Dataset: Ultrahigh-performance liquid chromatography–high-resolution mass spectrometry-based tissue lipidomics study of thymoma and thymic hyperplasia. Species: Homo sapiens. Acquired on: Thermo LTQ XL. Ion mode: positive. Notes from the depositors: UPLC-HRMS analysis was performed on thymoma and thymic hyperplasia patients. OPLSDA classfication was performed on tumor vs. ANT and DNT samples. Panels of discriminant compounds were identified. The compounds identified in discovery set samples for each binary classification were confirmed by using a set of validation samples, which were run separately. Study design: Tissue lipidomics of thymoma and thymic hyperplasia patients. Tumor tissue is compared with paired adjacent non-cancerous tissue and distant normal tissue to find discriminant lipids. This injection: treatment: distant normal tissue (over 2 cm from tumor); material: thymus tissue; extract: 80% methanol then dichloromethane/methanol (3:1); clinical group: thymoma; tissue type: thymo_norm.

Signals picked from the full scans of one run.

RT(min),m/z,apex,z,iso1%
0.08,118.086,9.4e4,-,-
0.14,177.033,1.3e5,-,-
0.26,102.127,2.8e5,-,-
0.30,102.127,3.0e5,-,-
0.36,102.127,3.9e5,-,-
0.45,1011.740,1.4e5,-,-
0.45,1011.540,1.2e5,-,-
0.45,1011.940,1.2e5,-,-
0.49,118.086,4.3e5,-,-
0.50,162.112,1.4e6,1,5
0.50,564.358,7.8e5,1,11
0.50,608.383,2.6e5,1,20
0.50,652.408,1.1e5,1,26
0.52,104.106,2.8e7,1,0
0.52,476.306,2.4e6,1,12
0.52,520.332,1.4e6,1,12
0.52,137.045,7.0e5,-,-
0.52,132.102,5.9e5,1,3
0.52,358.201,5.7e5,1,10
0.52,525.286,2.4e5,1,15
0.52,146.117,8.9e4,-,-
0.53,104.106,3.2e7,1,0
0.53,388.254,3.5e6,1,12
0.53,432.280,3.2e6,1,10
0.53,204.123,2.9e6,1,6
0.53,344.228,2.8e6,1,10
0.53,305.157,2.5e6,1,9
0.53,162.112,2.0e6,1,4
0.53,102.127,2.0e6,1,2
0.53,349.183,2.0e6,1,1
0.53,393.209,1.8e6,1,7
0.53,261.131,1.6e6,1,4
0.53,437.235,1.2e6,1,6
0.53,158.964,1.1e6,-,-
0.53,118.086,1.0e6,1,2
0.53,481.261,6.9e5,1,10
0.53,116.070,5.4e5,1,3
0.53,126.021,5.0e5,-,-
0.53,148.003,1.8e5,-,-
0.53,350.185,1.2e5,-,-
0.55,104.106,2.9e7,1,0
0.55,409.183,3.3e6,1,9
0.55,453.209,2.8e6,1,10
0.55,497.235,1.9e6,1,9
0.55,105.110,1.7e6,1,2
0.55,300.202,1.5e6,1,7
0.55,174.938,8.0e5,-,-
0.55,217.104,6.2e5,1,2
0.55,130.159,5.8e5,1,3
0.55,256.175,5.3e5,1,4
0.55,132.076,3.7e5,-,-
0.55,175.001,3.2e5,-,-
0.55,585.286,3.0e5,1,17
0.55,199.990,2.1e5,-,-
0.55,239.149,2.0e5,1,6
0.55,159.027,1.9e5,-,-
0.55,143.048,1.5e5,-,-
0.55,629.311,1.4e5,1,16
0.55,195.122,1.3e5,-,-
0.55,114.065,1.3e5,-,-
0.55,137.070,1.2e5,-,-
0.55,283.175,8.9e4,-,-
0.55,203.150,8.7e4,-,-
0.56,365.157,3.2e6,1,8
0.56,321.131,1.4e6,1,6
0.56,132.101,1.0e6,1,2
0.56,118.086,9.6e5,1,3
0.56,277.105,8.8e5,1,4
0.56,541.261,8.6e5,1,12
0.56,166.086,3.6e5,1,3
0.56,218.211,1.7e5,-,-
0.56,139.050,9.5e4,-,-
0.58,104.106,1.6e7,1,0
0.58,233.078,1.9e5,-,-
0.58,147.076,1.9e5,-,-
0.58,190.911,1.8e5,-,-
0.58,490.277,9.7e4,1,20
0.59,104.106,1.1e7,1,0
0.59,425.136,2.0e6,1,16
0.59,246.243,2.4e5,-,-
0.59,188.175,2.3e5,-,-
0.59,287.244,1.1e5,-,-
0.59,106.950,8.8e4,-,-
0.59,100.075,8.5e4,-,-
0.61,404.206,1.4e6,1,18
0.61,518.310,1.2e6,1,19
0.61,839.340,8.6e5,1,26
0.61,228.196,3.1e5,1,4
0.61,148.060,2.7e5,-,-
0.61,387.179,1.1e5,1,15
0.62,453.167,7.1e6,1,25
0.62,437.192,3.5e5,1,14
0.64,867.373,3.1e6,1,47
0.64,362.325,2.1e5,1,13
0.64,393.284,8.6e4,1,20
0.65,432.238,1.4e7,1,27
0.65,415.211,2.2e6,1,21
0.65,318.300,1.4e6,1,15
0.65,846.439,1.8e5,1,44
0.67,274.274,1.8e7,1,18
